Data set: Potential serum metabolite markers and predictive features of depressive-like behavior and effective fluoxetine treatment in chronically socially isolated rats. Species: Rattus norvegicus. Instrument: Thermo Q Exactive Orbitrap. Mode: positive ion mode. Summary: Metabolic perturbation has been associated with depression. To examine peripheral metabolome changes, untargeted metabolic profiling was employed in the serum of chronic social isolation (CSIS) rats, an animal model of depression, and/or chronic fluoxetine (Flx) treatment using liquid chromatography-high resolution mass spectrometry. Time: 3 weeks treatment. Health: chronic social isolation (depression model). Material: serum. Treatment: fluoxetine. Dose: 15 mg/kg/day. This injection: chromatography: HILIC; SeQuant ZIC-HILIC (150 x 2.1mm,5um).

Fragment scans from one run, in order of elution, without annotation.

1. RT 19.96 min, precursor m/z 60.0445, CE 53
60.0449 0.207
60.0561 1.000
60.0812 0.266

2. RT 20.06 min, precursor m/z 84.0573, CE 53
54.5384 0.168
56.0500 1.000
56.8161 0.145
79.8587 0.168

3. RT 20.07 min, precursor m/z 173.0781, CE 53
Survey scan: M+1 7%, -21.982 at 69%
84.1953 0.460
86.0969 0.734
88.1808 0.428
89.6742 0.417
97.2342 0.403
105.2241 0.478
110.4558 0.500
173.0789 1.000

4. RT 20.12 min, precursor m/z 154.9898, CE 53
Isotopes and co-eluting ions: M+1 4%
56.2898 0.780
57.6148 0.632
72.9375 1.000
89.9737 0.588

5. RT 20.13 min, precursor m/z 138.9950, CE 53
50.4084 0.156
52.0244 0.137
56.9629 0.129
56.9653 1.000
62.6456 0.162
63.4355 0.145
67.1253 0.139

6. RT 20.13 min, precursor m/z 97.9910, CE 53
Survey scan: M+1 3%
51.2395 0.747
51.4047 0.753
54.2674 0.804
55.9557 0.869
62.1561 0.811
66.6940 0.936
71.3532 1.000

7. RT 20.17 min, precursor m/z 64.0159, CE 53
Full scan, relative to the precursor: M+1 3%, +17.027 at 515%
55.1265 1.000
56.9841 0.923

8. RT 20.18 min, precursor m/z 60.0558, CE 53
60.0448 0.204
60.0561 1.000
60.0812 0.244

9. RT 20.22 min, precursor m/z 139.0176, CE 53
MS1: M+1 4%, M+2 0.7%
51.1476 0.187
56.9652 1.000
58.6240 0.175
62.5233 0.185
79.2953 0.184
100.3989 0.224
101.0781 0.211

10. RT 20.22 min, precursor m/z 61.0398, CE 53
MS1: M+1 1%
50.0146 0.007
61.0401 1.000

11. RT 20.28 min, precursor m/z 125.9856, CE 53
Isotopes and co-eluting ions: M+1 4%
51.0297 0.789
53.0391 0.748
107.8616 1.000

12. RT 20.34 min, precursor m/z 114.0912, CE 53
68.0498 0.271
114.0916 1.000

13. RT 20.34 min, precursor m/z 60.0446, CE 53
60.0448 0.215
60.0561 1.000
60.0812 0.260

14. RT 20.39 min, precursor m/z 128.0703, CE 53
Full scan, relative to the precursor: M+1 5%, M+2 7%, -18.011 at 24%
55.0548 0.796
82.0654 1.000
100.0756 0.095
128.0710 0.592

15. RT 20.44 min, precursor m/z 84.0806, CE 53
56.0499 0.495
84.0810 1.000

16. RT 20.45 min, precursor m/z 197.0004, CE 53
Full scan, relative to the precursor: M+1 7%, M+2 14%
50.0733 0.251
53.1739 0.257
55.6000 0.302
66.0451 0.277
72.9374 1.000
77.4433 0.270

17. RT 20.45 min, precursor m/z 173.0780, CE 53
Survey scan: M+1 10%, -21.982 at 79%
71.9769 0.450
73.0626 0.375
86.0967 1.000
100.0023 0.377
173.0784 0.808

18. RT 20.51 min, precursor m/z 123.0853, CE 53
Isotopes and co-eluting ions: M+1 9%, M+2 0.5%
52.8905 0.239
61.2177 0.257
80.0497 1.000
84.4142 0.267
89.0387 0.354
96.0450 0.563
104.3007 0.261

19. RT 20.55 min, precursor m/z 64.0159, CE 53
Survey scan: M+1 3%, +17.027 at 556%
53.5214 0.967
54.1153 0.977
57.3269 1.000

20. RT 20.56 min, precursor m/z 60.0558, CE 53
60.0448 0.214
60.0561 1.000
60.0812 0.270

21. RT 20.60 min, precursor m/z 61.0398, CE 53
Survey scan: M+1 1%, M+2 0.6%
61.0401 1.000
61.0845 0.011

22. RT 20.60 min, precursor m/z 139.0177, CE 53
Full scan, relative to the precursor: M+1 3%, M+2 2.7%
56.9653 1.000
68.2542 0.409
70.5091 0.438
73.5216 0.394
78.0115 0.410
83.6086 0.511
84.1313 0.466
100.4572 0.498
116.3796 0.440
127.6836 0.515

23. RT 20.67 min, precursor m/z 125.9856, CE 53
126.0558 0.793
126.0659 1.000
126.0918 0.700
126.1289 0.583

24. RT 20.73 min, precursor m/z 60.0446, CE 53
60.0449 0.233
60.0561 1.000
60.0812 0.231

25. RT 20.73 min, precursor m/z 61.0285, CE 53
61.0401 1.000
61.0845 0.017

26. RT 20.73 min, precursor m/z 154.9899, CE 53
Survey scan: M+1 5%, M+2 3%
62.2139 0.638
66.1632 0.646
67.4551 0.617
72.6216 0.870
72.9376 0.892
78.2941 0.667
96.2717 0.789
96.6162 0.758
111.0921 1.000
137.7931 0.726

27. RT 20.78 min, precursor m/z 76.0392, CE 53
52.3896 0.291
57.4485 0.313
58.0656 1.000

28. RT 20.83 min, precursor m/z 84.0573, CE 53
54.0556 0.156
56.0499 1.000
65.0673 0.182
70.0593 0.184

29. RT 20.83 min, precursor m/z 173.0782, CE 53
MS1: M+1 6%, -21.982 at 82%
69.3581 0.469
71.3499 0.521
83.2176 0.580
86.0966 1.000
126.5231 0.553
160.4546 0.625

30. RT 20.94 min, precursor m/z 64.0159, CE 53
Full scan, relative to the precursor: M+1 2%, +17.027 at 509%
50.1821 1.000

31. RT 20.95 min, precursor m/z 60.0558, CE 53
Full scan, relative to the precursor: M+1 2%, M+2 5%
60.0449 0.223
60.0561 1.000
60.0812 0.250

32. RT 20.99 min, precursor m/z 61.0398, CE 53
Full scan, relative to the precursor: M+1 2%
61.0401 1.000
61.0848 0.011

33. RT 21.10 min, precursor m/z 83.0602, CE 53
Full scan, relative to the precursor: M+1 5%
56.0500 1.000

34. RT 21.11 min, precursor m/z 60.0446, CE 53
60.0448 0.223
60.0561 1.000
60.0812 0.240

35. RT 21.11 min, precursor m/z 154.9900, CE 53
72.9373 1.000
109.9720 0.804
111.0923 0.882
114.0920 0.972
141.0268 0.727

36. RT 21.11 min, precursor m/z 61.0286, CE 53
59.9529 0.007
61.0401 1.000
61.0846 0.019

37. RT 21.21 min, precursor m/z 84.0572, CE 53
53.5057 0.127
54.5310 0.147
56.0500 1.000

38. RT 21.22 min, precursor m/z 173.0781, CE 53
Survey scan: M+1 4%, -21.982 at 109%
54.6938 0.304
70.0687 0.312
71.1607 0.299
75.6519 0.292
86.0967 1.000
123.2449 0.352
173.0794 0.797

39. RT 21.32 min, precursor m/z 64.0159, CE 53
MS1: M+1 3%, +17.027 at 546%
51.5664 0.935
54.5444 1.000

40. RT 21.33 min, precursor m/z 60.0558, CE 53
60.0448 0.218
60.0561 1.000
60.0812 0.231

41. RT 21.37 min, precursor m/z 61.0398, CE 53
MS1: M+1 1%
61.0401 1.000
61.0844 0.015

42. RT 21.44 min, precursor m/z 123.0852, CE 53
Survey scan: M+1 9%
77.0910 0.292
80.0497 0.946
80.2986 0.246
96.0446 1.000
115.2070 0.322
118.1686 0.244

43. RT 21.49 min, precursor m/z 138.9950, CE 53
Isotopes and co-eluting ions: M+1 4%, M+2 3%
56.9427 0.790
67.4258 0.832
70.5518 0.856
72.4588 0.926
122.1419 1.000
129.0971 0.917
129.4261 0.868

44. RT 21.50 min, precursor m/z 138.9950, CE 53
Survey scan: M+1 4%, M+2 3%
51.2134 0.738
51.5629 0.760
53.2386 0.857
53.7171 0.876
59.6024 0.930
84.2516 1.000
84.4316 0.995

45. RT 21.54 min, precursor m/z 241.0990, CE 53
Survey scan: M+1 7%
74.9070 0.093
83.0477 0.087
89.0387 0.089
116.0584 0.124
127.0126 0.974
128.0160 1.000
142.0735 0.095
179.0653 0.081
223.0880 0.131
241.1003 0.366

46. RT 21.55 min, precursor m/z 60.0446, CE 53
60.0448 0.235
60.0561 1.000
60.0812 0.238

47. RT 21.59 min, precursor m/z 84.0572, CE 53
56.0500 1.000
81.9995 0.155

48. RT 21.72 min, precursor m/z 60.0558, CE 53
60.0448 0.222
60.0561 1.000
60.0812 0.243

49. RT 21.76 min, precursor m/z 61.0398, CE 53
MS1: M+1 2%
61.0401 1.000
61.0846 0.014

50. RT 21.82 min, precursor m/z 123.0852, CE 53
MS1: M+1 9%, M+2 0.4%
80.0496 0.755
80.9049 0.341
81.0530 0.414
96.0447 1.000
106.1367 0.391

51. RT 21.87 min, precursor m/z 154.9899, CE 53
55.9339 0.656
62.9077 0.707
111.0935 1.000

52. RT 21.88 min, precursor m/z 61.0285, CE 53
61.0401 1.000
61.0846 0.014

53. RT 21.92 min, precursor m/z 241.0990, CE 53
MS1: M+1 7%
127.0127 0.735
128.0161 1.000
129.0660 0.181
169.0405 0.117
241.1002 0.427

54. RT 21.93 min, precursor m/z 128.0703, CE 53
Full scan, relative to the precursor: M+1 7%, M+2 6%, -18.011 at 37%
55.0547 0.694
82.0226 0.119
82.0654 1.000
128.0710 0.530

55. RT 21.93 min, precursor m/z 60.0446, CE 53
60.0448 0.212
60.0561 1.000
60.0812 0.248

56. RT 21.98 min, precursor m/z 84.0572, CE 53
56.0476 0.153
56.0499 1.000

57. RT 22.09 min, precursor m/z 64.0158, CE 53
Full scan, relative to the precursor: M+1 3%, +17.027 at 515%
51.7620 0.445
52.9417 0.510
53.5161 0.546
54.2567 0.483
64.0185 1.000

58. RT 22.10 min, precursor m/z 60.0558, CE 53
60.0448 0.216
60.0561 1.000
60.0812 0.250

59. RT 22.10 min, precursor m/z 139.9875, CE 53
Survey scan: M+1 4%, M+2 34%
56.3249 0.639
64.1787 0.736
77.4947 0.669
86.3421 0.761
120.6897 1.000

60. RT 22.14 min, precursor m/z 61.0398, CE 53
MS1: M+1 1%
61.0401 1.000
61.0845 0.015

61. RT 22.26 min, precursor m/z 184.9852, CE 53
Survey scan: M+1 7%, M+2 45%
58.4243 0.971
100.9682 1.000

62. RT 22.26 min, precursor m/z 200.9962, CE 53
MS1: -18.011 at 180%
50.7357 0.337
51.4841 0.305
52.3297 0.332
59.9306 1.000
63.4009 0.317
101.9980 0.379
103.3393 0.303
104.5932 0.353
118.9668 0.618
168.3388 0.394

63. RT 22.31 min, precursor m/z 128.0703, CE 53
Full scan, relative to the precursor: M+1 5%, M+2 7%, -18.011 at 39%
55.0546 0.340
58.0290 0.204
82.0654 1.000
128.0712 0.596

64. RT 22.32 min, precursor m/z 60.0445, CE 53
60.0448 0.218
60.0561 1.000
60.0812 0.230

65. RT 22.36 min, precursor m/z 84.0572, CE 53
56.0501 1.000
71.6161 0.167
76.6337 0.168
78.1439 0.186

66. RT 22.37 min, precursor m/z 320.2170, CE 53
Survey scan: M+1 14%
70.0653 0.916
72.0811 0.812
75.8729 0.442
82.9451 0.506
84.0811 1.000
91.9509 0.495
155.1851 0.559
255.0572 0.700

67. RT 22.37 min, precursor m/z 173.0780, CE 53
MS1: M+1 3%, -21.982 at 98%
58.6738 0.733
85.3928 0.779
86.0965 0.939
144.0778 0.818
173.0792 1.000

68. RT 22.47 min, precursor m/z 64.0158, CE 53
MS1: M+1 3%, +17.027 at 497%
60.5236 1.000

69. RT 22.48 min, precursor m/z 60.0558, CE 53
60.0448 0.231
60.0561 1.000
60.0812 0.255

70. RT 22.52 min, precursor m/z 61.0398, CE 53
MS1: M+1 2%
61.0401 1.000
61.0845 0.016

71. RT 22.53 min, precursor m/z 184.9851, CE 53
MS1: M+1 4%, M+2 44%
54.0858 0.282
61.9282 1.000
120.9655 0.476
183.4416 0.314

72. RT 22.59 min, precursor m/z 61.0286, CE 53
52.9425 1.000

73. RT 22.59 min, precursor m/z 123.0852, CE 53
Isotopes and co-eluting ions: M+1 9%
74.0005 0.279
77.0915 0.332
80.0496 0.879
96.0446 1.000

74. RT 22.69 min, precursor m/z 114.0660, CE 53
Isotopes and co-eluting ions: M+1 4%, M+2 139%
112.1088 0.131
114.0666 1.000

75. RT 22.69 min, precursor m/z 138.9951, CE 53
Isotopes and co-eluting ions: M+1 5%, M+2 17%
71.5770 0.887
72.9373 1.000
74.8858 0.858
88.6795 0.803
136.2645 0.949

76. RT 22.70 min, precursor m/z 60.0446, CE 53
60.0448 0.219
60.0561 1.000
60.0812 0.230

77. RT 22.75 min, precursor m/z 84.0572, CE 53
56.0500 1.000
74.0966 0.220

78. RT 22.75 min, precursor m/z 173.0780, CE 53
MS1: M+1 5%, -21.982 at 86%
52.0385 0.323
67.8963 0.338
86.0965 1.000
140.8522 0.399
173.0801 0.610

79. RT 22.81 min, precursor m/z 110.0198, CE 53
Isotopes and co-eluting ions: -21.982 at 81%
55.9366 0.916
66.9208 0.868
67.0421 1.000

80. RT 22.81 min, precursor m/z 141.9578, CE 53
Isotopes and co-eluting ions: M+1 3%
60.7075 0.836
61.8672 0.814
62.9361 0.751
65.0963 0.895
69.0843 0.755
73.3032 0.812
96.2085 0.919
103.4429 1.000

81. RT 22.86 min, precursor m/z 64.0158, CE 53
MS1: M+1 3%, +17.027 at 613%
51.5686 0.758
59.3127 1.000
59.8189 0.943

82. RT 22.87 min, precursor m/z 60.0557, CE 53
60.0448 0.252
60.0561 1.000
60.0812 0.248

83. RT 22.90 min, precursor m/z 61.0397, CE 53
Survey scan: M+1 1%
61.0401 1.000
61.0845 0.013

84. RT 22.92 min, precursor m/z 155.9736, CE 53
58.0656 1.000
68.0419 0.550
97.9744 0.577
104.8974 0.565
151.0701 0.651

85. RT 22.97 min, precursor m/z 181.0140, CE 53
54.9473 0.073
56.9427 0.178
56.9654 0.052
57.9353 1.000
70.9420 0.060
72.9373 0.167
113.9639 0.052
116.9723 0.496
127.0128 0.247
139.9882 0.122

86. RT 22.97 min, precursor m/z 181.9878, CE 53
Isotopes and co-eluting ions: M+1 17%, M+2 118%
57.9352 1.000
62.1087 0.273
77.2094 0.259
97.3608 0.308
116.9723 0.849
123.2777 0.324
135.1887 0.288

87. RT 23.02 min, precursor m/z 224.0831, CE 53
55.9348 0.127
56.9427 1.000
72.9374 0.969
90.9479 0.234
113.9640 0.526
125.0156 0.317
131.9746 0.355
141.9590 0.121
159.9696 0.246
182.9856 0.066

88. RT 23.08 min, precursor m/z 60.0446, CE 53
60.0448 0.246
60.0561 1.000
60.0812 0.265

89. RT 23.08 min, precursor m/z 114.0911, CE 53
57.9639 0.145
114.0918 1.000

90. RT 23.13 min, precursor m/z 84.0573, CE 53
55.9820 0.178
56.0499 1.000

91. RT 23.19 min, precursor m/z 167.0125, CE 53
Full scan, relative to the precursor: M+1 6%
84.9599 0.568
91.3610 0.365
94.7938 0.301
126.0188 1.000
138.1641 0.340
148.5854 0.334
157.4192 0.385

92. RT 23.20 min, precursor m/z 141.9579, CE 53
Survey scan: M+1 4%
54.3000 0.499
57.6945 0.570
61.4703 0.588
65.4574 0.577
69.1129 0.693
101.0797 1.000
137.0846 0.753
138.4481 0.728

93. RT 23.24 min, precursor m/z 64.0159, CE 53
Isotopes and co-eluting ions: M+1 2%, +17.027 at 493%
52.1733 0.644
54.2071 0.901
56.5467 0.717
64.0185 1.000

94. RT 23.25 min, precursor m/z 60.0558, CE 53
54.0062 0.006
60.0561 1.000

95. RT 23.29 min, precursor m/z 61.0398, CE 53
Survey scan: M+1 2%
61.0401 1.000
61.0845 0.014

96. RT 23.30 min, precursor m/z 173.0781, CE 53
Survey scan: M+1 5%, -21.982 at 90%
68.0786 0.643
86.0966 0.780
170.9695 0.791
173.0788 1.000

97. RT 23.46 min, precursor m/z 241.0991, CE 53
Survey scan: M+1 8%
98.9593 0.137
127.0124 1.000
128.0160 0.871
161.0406 0.138
241.1009 0.274

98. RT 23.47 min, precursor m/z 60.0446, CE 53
60.0448 0.218
60.0561 1.000
60.0812 0.228

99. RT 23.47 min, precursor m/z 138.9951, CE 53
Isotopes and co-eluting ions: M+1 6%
57.5132 0.996
58.1714 0.879
69.8587 0.781
80.2133 0.811
89.1216 0.859
93.7667 0.967
99.5863 0.820
116.2277 1.000
128.6609 0.855
135.8510 0.893

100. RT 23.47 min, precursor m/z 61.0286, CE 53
57.9908 1.000
